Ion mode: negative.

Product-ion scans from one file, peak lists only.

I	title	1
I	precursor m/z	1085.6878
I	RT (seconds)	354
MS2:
(279.233, 100)|(476.279, 74)
END

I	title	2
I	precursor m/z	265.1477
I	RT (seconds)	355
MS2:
(96.960, 29)|(265.148, 100)
END

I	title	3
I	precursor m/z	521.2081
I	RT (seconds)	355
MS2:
(280.098, 25)|(521.207, 100)
END

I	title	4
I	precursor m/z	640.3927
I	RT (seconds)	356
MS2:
(594.387, 100)
END

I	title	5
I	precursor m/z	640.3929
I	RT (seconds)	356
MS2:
(594.388, 100)
END

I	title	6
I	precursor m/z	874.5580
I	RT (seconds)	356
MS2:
(96.960, 11)|(265.148, 100)|(874.559, 11)
END

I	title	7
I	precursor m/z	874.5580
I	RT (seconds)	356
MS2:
(96.960, 11)|(265.148, 100)|(874.559, 11)
END

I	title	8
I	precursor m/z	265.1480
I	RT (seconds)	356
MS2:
(265.148, 100)
END

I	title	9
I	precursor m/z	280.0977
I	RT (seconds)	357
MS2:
(228.103, 45)|(280.098, 100)
END

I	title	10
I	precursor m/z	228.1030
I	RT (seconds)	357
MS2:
(228.103, 100)
END

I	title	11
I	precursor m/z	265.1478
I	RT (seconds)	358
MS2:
(96.960, 28)|(265.148, 100)
END

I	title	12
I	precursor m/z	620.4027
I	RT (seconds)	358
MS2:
(566.342, 13)|(620.403, 100)
END

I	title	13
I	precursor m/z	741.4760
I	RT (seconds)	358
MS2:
(741.476, 100)
END

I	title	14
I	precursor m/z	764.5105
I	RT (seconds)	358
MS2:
(764.510, 100)
END

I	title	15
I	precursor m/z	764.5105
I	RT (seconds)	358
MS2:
(96.960, 9)|(265.148, 100)|(764.514, 8)
END

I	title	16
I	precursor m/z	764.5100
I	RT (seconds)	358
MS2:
(96.960, 9)|(265.148, 100)|(764.513, 9)
END

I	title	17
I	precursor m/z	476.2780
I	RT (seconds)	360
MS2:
(476.278, 100)
END

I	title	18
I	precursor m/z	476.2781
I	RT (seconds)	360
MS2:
(78.959, 5)|(196.038, 10)|(279.233, 100)|(476.275, 99)
END

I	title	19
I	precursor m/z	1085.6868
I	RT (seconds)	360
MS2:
(445.155, 100)|(446.159, 31)|(1085.687, 94)
END

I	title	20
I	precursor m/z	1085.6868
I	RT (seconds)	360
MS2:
(279.233, 40)|(476.279, 100)|(1085.693, 13)
END

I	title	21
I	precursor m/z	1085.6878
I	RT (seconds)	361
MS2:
(279.233, 64)|(476.279, 100)
END

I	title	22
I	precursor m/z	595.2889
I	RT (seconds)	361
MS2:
(595.289, 100)
END

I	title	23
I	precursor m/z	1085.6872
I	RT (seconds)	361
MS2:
(279.233, 37)|(476.278, 100)|(1085.690, 11)
END

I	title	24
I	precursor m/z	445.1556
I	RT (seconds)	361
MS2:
(445.156, 100)
END

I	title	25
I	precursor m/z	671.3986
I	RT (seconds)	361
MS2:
(670.397, 3)|(671.399, 100)
END

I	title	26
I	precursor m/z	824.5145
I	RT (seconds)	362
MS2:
(96.009, 12)|(98.025, 11)|(127.051, 19)|(157.135, 10)|(252.209, 15)|(270.219, 12)|(438.273, 14)|(736.500, 13)|(806.504, 16)|(824.515, 100)
END

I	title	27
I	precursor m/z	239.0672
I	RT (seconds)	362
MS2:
(239.067, 100)
END

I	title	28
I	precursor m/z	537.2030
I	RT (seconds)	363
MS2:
(504.309, 60)|(505.313, 18)|(537.203, 100)
END

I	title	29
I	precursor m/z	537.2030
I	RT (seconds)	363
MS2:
(346.181, 8)|(423.135, 18)|(504.206, 10)|(537.202, 100)
END

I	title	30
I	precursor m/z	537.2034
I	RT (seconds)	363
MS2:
(423.135, 55)|(537.202, 100)
END

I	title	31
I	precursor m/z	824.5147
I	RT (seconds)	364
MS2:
(824.515, 100)
END

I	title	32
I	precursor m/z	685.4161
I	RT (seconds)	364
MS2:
(685.415, 100)
END

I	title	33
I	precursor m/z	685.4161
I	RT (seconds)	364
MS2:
(61.988, 100)|(622.421, 3)|(639.418, 5)|(685.414, 25)
END

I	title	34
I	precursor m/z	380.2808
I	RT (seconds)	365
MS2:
(380.281, 100)
END

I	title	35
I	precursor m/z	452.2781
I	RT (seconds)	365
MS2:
(452.278, 100)
END

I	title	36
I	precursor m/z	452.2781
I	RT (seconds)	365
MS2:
(255.233, 100)|(452.278, 57)
END

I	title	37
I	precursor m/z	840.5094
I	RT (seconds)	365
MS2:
(840.509, 100)
END

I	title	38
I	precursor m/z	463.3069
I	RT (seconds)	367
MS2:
(463.307, 100)
END

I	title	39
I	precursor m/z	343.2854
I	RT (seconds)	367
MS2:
(343.285, 100)
END

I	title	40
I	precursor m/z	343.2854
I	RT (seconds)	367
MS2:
(59.014, 89)|(343.286, 100)
END

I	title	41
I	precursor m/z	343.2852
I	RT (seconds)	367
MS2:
(59.013, 33)|(343.286, 100)
END

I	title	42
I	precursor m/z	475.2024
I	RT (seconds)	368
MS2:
(475.203, 100)
END

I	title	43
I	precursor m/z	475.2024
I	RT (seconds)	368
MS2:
(432.146, 2)|(460.179, 4)|(475.203, 100)
END

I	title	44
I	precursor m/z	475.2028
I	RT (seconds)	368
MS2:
(432.146, 2)|(460.180, 4)|(475.203, 100)
END

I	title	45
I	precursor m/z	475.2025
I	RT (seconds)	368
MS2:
(432.146, 2)|(460.180, 4)|(475.203, 100)
END

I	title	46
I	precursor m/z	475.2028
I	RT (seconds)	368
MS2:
(116.051, 7)|(316.134, 4)|(335.119, 4)|(363.114, 11)|(389.130, 4)|(415.182, 5)|(417.117, 4)|(459.172, 5)|(475.203, 100)
END

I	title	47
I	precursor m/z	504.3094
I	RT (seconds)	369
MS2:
(504.309, 100)
END

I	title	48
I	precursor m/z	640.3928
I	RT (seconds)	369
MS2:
(594.388, 100)
END

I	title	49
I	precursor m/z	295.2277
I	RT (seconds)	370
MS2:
(183.103, 11)|(295.228, 100)
END

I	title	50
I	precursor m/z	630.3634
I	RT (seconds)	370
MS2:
(630.364, 100)
END

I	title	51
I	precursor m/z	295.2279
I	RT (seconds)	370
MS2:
(183.103, 15)|(295.228, 100)
END

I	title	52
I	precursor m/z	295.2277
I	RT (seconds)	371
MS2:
(183.103, 10)|(295.228, 100)
END

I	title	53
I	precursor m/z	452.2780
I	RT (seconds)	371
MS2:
(452.278, 100)
END

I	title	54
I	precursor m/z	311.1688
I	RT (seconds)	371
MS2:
(309.174, 95)|(311.169, 100)
END

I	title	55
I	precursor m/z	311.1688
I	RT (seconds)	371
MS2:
(183.012, 87)|(311.169, 100)
END

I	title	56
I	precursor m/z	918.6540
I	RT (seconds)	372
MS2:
(341.220, 83)|(497.371, 45)|(622.420, 100)
END

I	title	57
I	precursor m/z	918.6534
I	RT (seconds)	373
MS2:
(918.654, 100)
END

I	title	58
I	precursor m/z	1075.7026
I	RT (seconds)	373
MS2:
(78.959, 23)|(255.233, 67)|(452.278, 100)
END

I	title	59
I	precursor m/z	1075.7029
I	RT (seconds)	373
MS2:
(78.959, 2)|(196.039, 4)|(255.233, 55)|(452.278, 100)|(1075.706, 15)
END

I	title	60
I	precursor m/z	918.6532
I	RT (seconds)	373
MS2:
(341.219, 27)|(497.371, 14)|(622.419, 100)
END

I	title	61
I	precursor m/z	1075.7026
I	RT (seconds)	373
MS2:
(1075.703, 100)
END

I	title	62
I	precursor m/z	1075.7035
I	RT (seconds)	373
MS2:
(78.959, 20)|(255.233, 76)|(452.279, 100)
END

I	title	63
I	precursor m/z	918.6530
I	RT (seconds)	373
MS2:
(341.220, 71)|(497.371, 46)|(622.418, 100)
END

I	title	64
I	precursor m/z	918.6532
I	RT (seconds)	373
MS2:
(341.219, 25)|(622.418, 100)
END

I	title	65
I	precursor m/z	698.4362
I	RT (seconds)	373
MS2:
(341.220, 54)|(622.419, 100)|(652.432, 51)
END

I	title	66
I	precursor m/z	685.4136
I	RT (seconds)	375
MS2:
(61.988, 100)|(622.419, 4)|(685.415, 30)
END

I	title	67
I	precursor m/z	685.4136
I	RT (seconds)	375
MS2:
(61.988, 100)|(622.419, 4)|(685.414, 30)
END

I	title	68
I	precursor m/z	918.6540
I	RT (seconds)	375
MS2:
(341.219, 27)|(497.372, 11)|(622.419, 100)
END

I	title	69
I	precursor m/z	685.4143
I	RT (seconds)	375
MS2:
(61.988, 100)|(622.418, 4)|(685.415, 28)
END

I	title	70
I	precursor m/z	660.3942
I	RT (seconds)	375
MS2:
(658.396, 100)|(660.394, 35)
END

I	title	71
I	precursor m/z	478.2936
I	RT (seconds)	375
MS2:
(478.294, 100)
END

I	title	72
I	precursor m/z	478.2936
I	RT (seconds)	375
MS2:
(281.249, 100)|(478.294, 68)
END

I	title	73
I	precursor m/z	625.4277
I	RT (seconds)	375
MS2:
(88.040, 6)|(228.172, 2)|(229.175, 2)|(327.204, 3)|(328.207, 5)|(329.209, 5)|(330.211, 3)|(343.225, 2)|(500.380, 3)|(625.429, 100)
END

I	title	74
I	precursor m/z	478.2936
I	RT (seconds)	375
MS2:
(281.249, 100)|(478.293, 58)
END

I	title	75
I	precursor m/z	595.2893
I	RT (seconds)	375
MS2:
(595.289, 100)
END

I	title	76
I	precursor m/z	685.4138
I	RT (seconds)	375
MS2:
(61.988, 100)|(622.419, 5)|(685.415, 33)
END

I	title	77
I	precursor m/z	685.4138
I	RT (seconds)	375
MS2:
(61.988, 100)|(622.419, 4)|(685.414, 29)
END

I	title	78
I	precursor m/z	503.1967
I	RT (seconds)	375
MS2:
(434.127, 35)|(503.197, 100)
END

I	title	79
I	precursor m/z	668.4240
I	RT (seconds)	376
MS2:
(622.419, 100)
END

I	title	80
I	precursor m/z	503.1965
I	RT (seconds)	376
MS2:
(434.127, 36)|(503.197, 100)
END

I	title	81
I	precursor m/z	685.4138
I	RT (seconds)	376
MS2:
(61.988, 100)
END

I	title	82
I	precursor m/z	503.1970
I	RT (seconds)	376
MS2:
(503.197, 100)
END

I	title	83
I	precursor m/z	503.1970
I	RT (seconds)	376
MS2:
(434.128, 53)|(503.198, 100)
END

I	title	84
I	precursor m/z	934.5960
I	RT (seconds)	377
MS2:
(932.599, 100)|(934.597, 61)
END

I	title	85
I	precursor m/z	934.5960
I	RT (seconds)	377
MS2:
(311.169, 100)|(622.419, 4)|(934.596, 13)
END

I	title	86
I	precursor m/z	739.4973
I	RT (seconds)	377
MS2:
(739.497, 100)
END

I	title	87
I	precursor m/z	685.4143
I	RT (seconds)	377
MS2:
(61.988, 100)
END

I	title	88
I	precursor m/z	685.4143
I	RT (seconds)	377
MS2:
(61.988, 100)
END

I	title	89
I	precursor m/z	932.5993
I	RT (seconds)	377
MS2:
(932.599, 100)
END

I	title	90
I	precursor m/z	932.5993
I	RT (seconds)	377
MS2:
(309.174, 100)|(932.602, 17)
END

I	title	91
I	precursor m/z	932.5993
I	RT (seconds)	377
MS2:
(96.960, 5)|(309.174, 100)|(932.602, 5)
END

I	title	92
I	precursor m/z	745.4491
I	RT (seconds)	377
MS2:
(89.024, 6)|(745.449, 100)
END

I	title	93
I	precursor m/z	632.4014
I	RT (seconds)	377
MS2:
(59.013, 3)|(71.014, 3)|(89.024, 4)|(101.024, 3)|(253.253, 3)|(632.402, 100)
END

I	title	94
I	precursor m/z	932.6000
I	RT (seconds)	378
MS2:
(79.957, 6)|(96.960, 72)|(309.174, 100)
END

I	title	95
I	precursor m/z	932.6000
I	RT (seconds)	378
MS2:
(96.960, 70)|(309.174, 100)
END

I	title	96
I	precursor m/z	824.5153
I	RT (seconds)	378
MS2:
(157.135, 9)|(235.182, 12)|(252.209, 12)|(270.219, 20)|(309.230, 15)|(327.240, 11)|(706.489, 27)|(732.488, 9)|(806.505, 21)|(824.516, 100)
END

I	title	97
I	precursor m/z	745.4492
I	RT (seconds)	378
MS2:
(59.013, 5)|(89.024, 7)|(616.407, 5)|(622.419, 14)|(745.449, 100)
END

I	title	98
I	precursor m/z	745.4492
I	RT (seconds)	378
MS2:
(59.013, 16)|(71.014, 21)|(745.449, 100)
END

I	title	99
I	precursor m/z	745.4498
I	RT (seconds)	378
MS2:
(632.402, 100)|(633.405, 37)|(634.408, 8)|(745.450, 31)
END

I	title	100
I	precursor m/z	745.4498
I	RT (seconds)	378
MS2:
(59.014, 15)|(71.014, 21)|(616.408, 15)|(745.450, 100)
END

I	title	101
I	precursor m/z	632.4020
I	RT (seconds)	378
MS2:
(632.402, 100)
END

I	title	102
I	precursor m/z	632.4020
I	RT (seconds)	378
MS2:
(101.024, 3)|(253.254, 8)|(632.403, 100)
END

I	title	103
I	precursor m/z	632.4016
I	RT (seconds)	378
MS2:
(59.013, 5)|(71.014, 4)|(89.024, 5)|(101.025, 3)|(253.254, 3)|(632.402, 100)
END

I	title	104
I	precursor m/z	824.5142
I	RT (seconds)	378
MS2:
(632.401, 100)|(633.404, 36)|(634.408, 9)|(824.514, 11)
END

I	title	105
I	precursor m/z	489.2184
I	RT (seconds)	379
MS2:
(377.093, 16)|(489.219, 100)
END

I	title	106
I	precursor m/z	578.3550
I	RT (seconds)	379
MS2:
(578.355, 100)
END

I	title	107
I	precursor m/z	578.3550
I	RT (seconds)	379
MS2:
(253.254, 17)|(578.356, 100)
END

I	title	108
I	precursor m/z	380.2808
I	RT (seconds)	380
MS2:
(380.281, 100)
END

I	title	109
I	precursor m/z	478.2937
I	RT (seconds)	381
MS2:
(478.293, 100)
END

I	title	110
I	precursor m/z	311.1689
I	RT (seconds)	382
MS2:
(309.174, 8)|(311.169, 100)
END

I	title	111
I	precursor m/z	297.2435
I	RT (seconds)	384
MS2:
(297.243, 100)
END

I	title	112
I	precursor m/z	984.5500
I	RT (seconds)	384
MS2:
(377.093, 13)|(489.219, 100)|(984.553, 11)
END

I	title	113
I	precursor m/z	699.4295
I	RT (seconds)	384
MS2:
(61.988, 100)|(636.434, 4)|(699.430, 30)
END

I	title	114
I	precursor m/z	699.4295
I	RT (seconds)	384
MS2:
(61.988, 100)|(636.434, 4)|(699.430, 34)
END

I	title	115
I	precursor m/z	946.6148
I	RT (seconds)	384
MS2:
(96.960, 7)|(309.174, 100)|(946.616, 8)
END

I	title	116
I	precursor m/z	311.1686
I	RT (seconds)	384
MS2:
(183.012, 6)|(311.169, 100)
END

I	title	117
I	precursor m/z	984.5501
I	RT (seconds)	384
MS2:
(548.344, 100)|(549.347, 31)|(550.350, 7)|(984.550, 13)
END

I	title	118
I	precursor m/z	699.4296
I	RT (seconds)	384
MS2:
(61.988, 100)|(636.434, 4)|(699.430, 29)
END
